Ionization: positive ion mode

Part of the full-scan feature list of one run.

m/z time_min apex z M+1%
733.463 15.42 3.1e1 - -
561.528 15.42 2.2e1 - -
621.636 15.42 2.1e1 - -
514.549 15.42 2.0e1 - -
470.479 15.42 1.7e1 - -
758.581 15.42 4.3e1 - -
522.512 15.42 3.9e1 - -
604.581 15.42 3.2e1 - -
537.528 15.42 2.8e1 - -
674.665 15.42 2.6e1 - -
567.577 15.42 2.4e1 - -
581.591 15.42 2.2e1 - -
716.539 15.42 1.8e1 - -
678.697 15.42 1.8e1 - -
532.500 15.43 2.4e1 - -
286.909 15.43 2.1e1 - -
508.494 15.44 3.3e1 - -
662.666 15.44 2.9e1 - -
616.579 15.44 2.9e1 - -
510.496 15.45 4.1e1 - -
664.683 15.45 2.6e1 - -
676.690 15.45 2.0e1 - -
651.658 15.45 2.0e1 - -
562.534 15.46 5.5e1 - -
496.496 15.46 2.8e1 - -
728.516 15.46 2.2e1 - -
672.654 15.46 2.0e1 - -
570.609 15.46 1.9e1 - -
591.570 15.46 1.9e1 - -
505.255 15.46 1.7e1 - -
558.500 15.46 1.7e1 - -
634.635 15.47 3.7e1 - -
245.887 15.47 3.3e1 - -
715.203 15.47 2.2e1 - -
497.485 15.47 2.0e1 - -
256.919 15.47 1.7e1 - -
700.681 15.47 1.5e1 - -
624.648 15.47 2.9e1 - -
498.507 15.47 1.9e1 - -
684.669 15.47 1.6e1 - -
663.676 15.47 1.5e1 - -
632.619 15.48 3.6e1 - -
534.512 15.48 3.6e1 - -
140.961 15.48 1.9e1 - -
548.525 15.49 4.7e1 - -
145.958 15.49 4.6e1 - -
758.573 15.49 4.1e1 - -
724.470 15.49 2.9e1 - -
551.544 15.49 2.9e1 - -
512.519 15.49 2.6e1 - -
523.516 15.49 2.4e1 - -
730.439 15.49 2.3e1 - -
651.676 15.49 2.2e1 - -
555.577 15.49 2.0e1 - -
729.447 15.50 5.2e1 - -
510.509 15.50 3.8e1 - -
546.515 15.50 2.8e1 - -
605.597 15.50 2.2e1 - -
537.518 15.50 2.2e1 - -
637.647 15.50 2.1e1 - -
562.543 15.51 5.0e1 1 56
578.573 15.51 4.9e1 - -
568.587 15.51 4.2e1 1 51
565.559 15.51 3.9e1 - -
646.633 15.51 3.6e1 - -
607.617 15.51 2.5e1 - -
468.469 15.51 1.6e1 - -
594.603 15.52 5.0e1 - -
593.587 15.52 3.6e1 - -
600.554 15.52 3.4e1 - -
142.996 15.52 3.3e1 - -
443.331 15.52 2.0e1 - -
596.622 15.53 3.6e1 1 58
648.654 15.53 3.1e1 - -
482.474 15.53 2.8e1 - -
520.494 15.53 2.8e1 - -
782.576 15.53 2.5e1 1 60
554.573 15.53 4.3e1 - -
582.599 15.53 4.1e1 - -
618.606 15.53 3.7e1 - -
638.665 15.53 2.5e1 - -
676.676 15.53 2.3e1 - -
498.511 15.53 2.1e1 - -
463.316 15.53 2.1e1 - -
256.923 15.53 1.5e1 - -
536.528 15.54 5.2e1 - -
758.578 15.54 4.2e1 - -
636.650 15.54 3.8e1 - -
616.593 15.54 3.0e1 1 61
528.561 15.54 2.2e1 - -
484.490 15.54 2.1e1 - -
581.585 15.54 2.1e1 - -
548.522 15.55 4.8e1 - -
560.525 15.55 3.5e1 - -
648.642 15.55 3.5e1 - -
182.197 15.55 2.7e1 - -
384.354 15.55 1.9e1 - -
672.630 15.55 1.8e1 - -
528.551 15.55 1.5e1 - -
140.999 15.56 6.5e1 - -
622.632 15.56 5.0e1 - -
650.673 15.56 3.2e1 - -
241.891 15.56 3.2e1 - -
158.968 15.56 3.2e1 - -
138.984 15.56 3.0e1 - -
511.506 15.56 2.1e1 - -
715.217 15.56 1.9e1 - -
223.993 15.57 4.5e1 - -
608.624 15.57 4.4e1 - -
602.568 15.57 3.6e1 - -
630.602 15.57 3.3e1 - -
113.519 15.57 1.8e1 - -
522.509 15.58 4.8e1 - -
594.610 15.58 4.6e1 - -
664.689 15.58 3.1e1 - -
589.554 15.58 2.8e1 - -
539.537 15.58 2.4e1 - -
621.617 15.58 2.2e1 - -
659.638 15.58 1.8e1 - -
499.504 15.58 1.4e1 - -
550.541 15.58 5.5e1 - -
574.541 15.58 3.4e1 - -
575.543 15.58 2.8e1 - -
546.502 15.58 2.4e1 - -
482.488 15.58 2.2e1 - -
525.529 15.58 1.9e1 - -
540.555 15.59 4.8e1 - -
644.630 15.59 3.8e1 - -
642.590 15.59 3.0e1 - -
518.473 15.59 2.3e1 - -
181.126 15.59 1.8e1 - -
707.517 15.59 1.6e1 - -
137.968 15.59 1.5e1 - -
186.986 15.60 5.3e1 - -
596.611 15.60 3.5e1 - -
165.994 15.60 3.4e1 - -
567.580 15.60 2.8e1 - -
383.266 15.60 2.5e1 - -
467.292 15.60 1.9e1 - -
716.533 15.60 1.9e1 - -
521.496 15.60 1.6e1 - -
602.426 15.60 1.6e1 - -
580.589 15.61 6.5e1 - -
590.571 15.61 4.6e1 - -
605.586 15.61 2.8e1 - -
586.543 15.61 2.8e1 - -
284.920 15.61 2.7e1 - -
317.212 15.61 2.7e1 - -
535.509 15.61 2.1e1 - -
715.194 15.61 1.9e1 - -
592.591 15.62 4.6e1 - -
510.505 15.62 4.6e1 - -
674.657 15.62 2.9e1 - -
595.609 15.62 2.4e1 - -
635.649 15.62 2.3e1 - -
598.635 15.62 1.7e1 - -
700.691 15.62 1.7e1 - -
313.914 15.62 1.7e1 - -
597.597 15.62 1.6e1 - -
620.623 15.63 4.8e1 1 50
592.583 15.63 4.4e1 - -
526.540 15.63 4.3e1 - -
616.426 15.63 3.2e1 - -
615.415 15.63 3.0e1 - -
512.530 15.63 2.7e1 - -
666.706 15.63 2.1e1 - -
453.793 15.63 2.0e1 - -
649.664 15.63 1.9e1 - -
544.487 15.63 1.7e1 - -
619.446 15.63 1.6e1 - -
653.681 15.63 1.5e1 - -
538.541 15.64 6.0e1 1 42
524.531 15.64 3.8e1 - -
101.509 15.64 2.8e1 - -
670.637 15.64 2.7e1 1 42
656.612 15.64 2.3e1 - -
181.124 15.64 1.9e1 - -
598.532 15.64 1.8e1 - -
712.674 15.64 1.4e1 - -
576.554 15.64 5.0e1 - -
548.530 15.64 4.5e1 - -
508.494 15.64 3.9e1 - -
782.569 15.64 3.7e1 - -
674.670 15.64 2.3e1 - -
690.685 15.64 2.3e1 - -
584.619 15.64 2.0e1 - -
927.242 15.64 1.9e1 - -
570.600 15.64 1.7e1 - -
540.548 15.65 4.3e1 - -
638.655 15.65 3.4e1 - -
660.650 15.65 3.0e1 - -
569.587 15.65 2.3e1 - -
520.497 15.65 2.3e1 - -
633.618 15.65 2.2e1 - -
612.653 15.65 1.6e1 - -
590.565 15.66 5.7e1 - -
602.572 15.66 3.7e1 - -
496.491 15.66 3.6e1 - -
605.596 15.66 2.9e1 - -
581.584 15.66 2.8e1 - -
506.478 15.66 2.1e1 - -
534.511 15.67 4.2e1 - -
537.531 15.67 2.4e1 - -
577.555 15.67 2.4e1 - -
566.565 15.68 6.3e1 - -
562.544 15.68 5.1e1 - -
186.982 15.68 4.5e1 - -
600.557 15.68 3.2e1 - -
484.410 15.68 2.2e1 - -
664.680 15.69 3.0e1 - -
609.619 15.69 2.8e1 - -
628.590 15.69 2.7e1 - -
101.011 15.69 2.3e1 - -
567.460 15.69 2.2e1 - -
401.294 15.69 1.9e1 - -
704.700 15.69 1.8e1 - -
646.631 15.69 3.9e1 1 49
616.578 15.69 3.5e1 - -
706.716 15.69 2.0e1 - -
140.964 15.69 2.0e1 - -
631.602 15.69 1.7e1 - -
385.359 15.70 3.5e1 - -
616.585 15.70 3.3e1 - -
649.647 15.70 3.0e1 - -
549.416 15.70 2.9e1 - -
658.631 15.70 2.8e1 - -
589.573 15.70 2.3e1 - -
595.604 15.71 2.9e1 - -
569.596 15.71 2.3e1 - -
554.568 15.72 5.3e1 - -
608.616 15.72 5.0e1 - -
606.605 15.72 5.0e1 - -
588.546 15.72 4.3e1 - -
145.963 15.72 3.7e1 - -
567.576 15.72 3.6e1 - -
556.587 15.72 2.5e1 - -
714.692 15.72 1.9e1 - -
511.514 15.72 1.9e1 - -
505.292 15.72 1.7e1 - -
147.953 15.72 1.7e1 - -
671.619 15.72 1.5e1 - -
564.554 15.73 6.4e1 - -
591.566 15.73 3.6e1 - -
537.519 15.73 3.1e1 - -
245.886 15.73 2.9e1 - -
692.689 15.73 2.2e1 - -
640.601 15.73 2.1e1 - -
594.599 15.74 6.0e1 - -
632.616 15.74 4.8e1 - -
782.574 15.74 4.3e1 - -
526.540 15.74 4.0e1 1 45
146.984 15.74 3.1e1 - -
672.646 15.74 2.7e1 - -
586.547 15.74 2.2e1 - -
468.473 15.74 1.7e1 - -
141.985 15.75 6.3e1 - -
538.535 15.75 5.4e1 - -
596.621 15.75 4.7e1 - -
758.564 15.75 4.5e1 - -
624.651 15.75 3.4e1 - -
581.599 15.75 2.9e1 - -
570.604 15.75 2.1e1 - -
647.642 15.75 2.0e1 - -
456.454 15.75 1.6e1 - -
596.606 15.75 5.4e1 - -
523.507 15.75 2.7e1 - -
607.609 15.75 2.5e1 - -
598.643 15.75 1.8e1 - -
438.395 15.75 1.6e1 - -
567.568 15.76 3.9e1 - -
630.601 15.76 3.8e1 - -
182.193 15.76 2.8e1 - -
537.529 15.76 2.6e1 - -
657.609 15.76 1.4e1 - -
552.557 15.77 6.5e1 - -
579.576 15.77 3.3e1 - -
688.692 15.77 2.4e1 - -
583.591 15.77 2.0e1 - -
700.675 15.77 1.9e1 - -
626.536 15.77 1.9e1 - -
241.887 15.77 1.8e1 - -
391.290 15.77 1.7e1 - -
641.592 15.77 1.4e1 - -
590.573 15.78 5.6e1 - -
620.615 15.78 4.7e1 - -
622.623 15.78 4.6e1 - -
758.582 15.78 4.3e1 - -
604.593 15.79 5.1e1 - -
562.539 15.79 5.0e1 - -
662.660 15.79 4.5e1 - -
616.576 15.79 4.2e1 - -
975.567 15.79 4.2e1 - -
638.667 15.79 3.6e1 - -
498.511 15.79 2.7e1 - -
482.462 15.79 2.5e1 - -
718.720 15.79 2.2e1 - -
542.577 15.79 2.0e1 - -
639.654 15.79 1.6e1 - -
243.889 15.80 5.4e1 - -
576.557 15.80 5.4e1 1 60
602.564 15.80 5.1e1 - -
554.577 15.80 4.9e1 - -
352.204 15.80 4.6e1 - -
975.580 15.80 4.1e1 - -
534.505 15.80 3.8e1 - -
662.669 15.80 3.7e1 - -
631.614 15.80 3.5e1 - -
970.612 15.80 3.4e1 - -
652.666 15.80 3.0e1 - -
560.530 15.80 3.0e1 - -
394.226 15.80 2.3e1 - -
637.382 15.80 2.3e1 - -
356.193 15.80 2.3e1 - -
937.605 15.80 1.6e1 - -
524.522 15.80 5.3e1 1 50
624.643 15.80 5.0e1 - -
567.583 15.80 3.6e1 - -
520.488 15.80 3.4e1 - -
649.652 15.80 2.4e1 - -
633.627 15.80 2.0e1 - -
429.329 15.80 2.0e1 - -
470.486 15.80 1.6e1 - -
550.541 15.81 5.5e1 - -
540.557 15.81 4.9e1 - -
621.627 15.81 3.0e1 - -
597.619 15.81 2.7e1 - -
675.658 15.81 1.9e1 - -
385.358 15.81 1.7e1 - -
519.470 15.81 1.6e1 - -
589.557 15.82 3.1e1 - -
686.671 15.82 2.4e1 - -
656.627 15.82 2.1e1 - -
559.505 15.82 2.1e1 - -
101.512 15.82 1.6e1 - -
582.599 15.83 4.4e1 - -
601.536 15.83 2.0e1 - -
521.486 15.83 2.0e1 - -
632.433 15.83 2.0e1 - -
564.558 15.84 6.5e1 - -
546.511 15.84 2.9e1 - -
666.697 15.84 2.7e1 - -
598.518 15.84 2.2e1 - -
138.985 15.84 2.2e1 - -
429.317 15.84 2.1e1 - -
528.551 15.84 1.9e1 - -
928.248 15.84 1.6e1 - -
182.968 15.85 6.2e1 - -
590.571 15.85 5.7e1 - -
586.533 15.85 2.9e1 - -
631.592 15.85 2.5e1 - -
690.493 15.85 2.1e1 - -
636.646 15.86 4.7e1 - -
579.568 15.86 3.9e1 - -
539.541 15.86 3.5e1 - -
621.617 15.86 3.5e1 - -
676.686 15.86 3.1e1 - -
605.595 15.86 2.8e1 - -
357.263 15.86 1.9e1 - -
514.537 15.86 1.8e1 - -
507.481 15.86 1.5e1 - -
527.443 15.86 1.5e1 - -
660.651 15.86 3.0e1 - -
339.353 15.86 2.9e1 - -
555.580 15.86 2.6e1 - -
617.594 15.86 2.5e1 - -
523.506 15.86 2.4e1 - -
532.493 15.86 2.3e1 - -
158.963 15.86 1.7e1 - -
500.516 15.86 1.7e1 - -
596.611 15.87 4.6e1 - -
510.508 15.87 4.3e1 - -
384.355 15.87 3.6e1 - -
658.632 15.87 3.1e1 - -
715.208 15.87 2.5e1 - -
661.653 15.87 2.2e1 - -
355.283 15.87 1.4e1 - -
594.607 15.88 6.3e1 - -
524.521 15.88 5.2e1 - -
650.659 15.88 4.5e1 1 65
141.001 15.88 4.0e1 - -
647.626 15.88 2.0e1 - -
619.446 15.88 1.9e1 - -
716.712 15.88 1.7e1 - -
486.509 15.88 1.6e1 - -
550.532 15.89 5.5e1 - -
510.502 15.89 4.5e1 - -
617.424 15.89 3.8e1 - -
223.995 15.89 3.4e1 - -
549.525 15.89 3.3e1 - -
658.639 15.89 3.3e1 - -
561.517 15.89 2.3e1 - -
690.710 15.89 2.3e1 - -
558.499 15.89 2.1e1 - -
582.602 15.90 4.5e1 - -
603.563 15.90 2.8e1 - -
245.885 15.90 2.4e1 - -
600.426 15.90 2.2e1 - -
504.446 15.90 1.7e1 - -
380.215 15.91 5.8e1 - -
737.495 15.91 4.0e1 - -
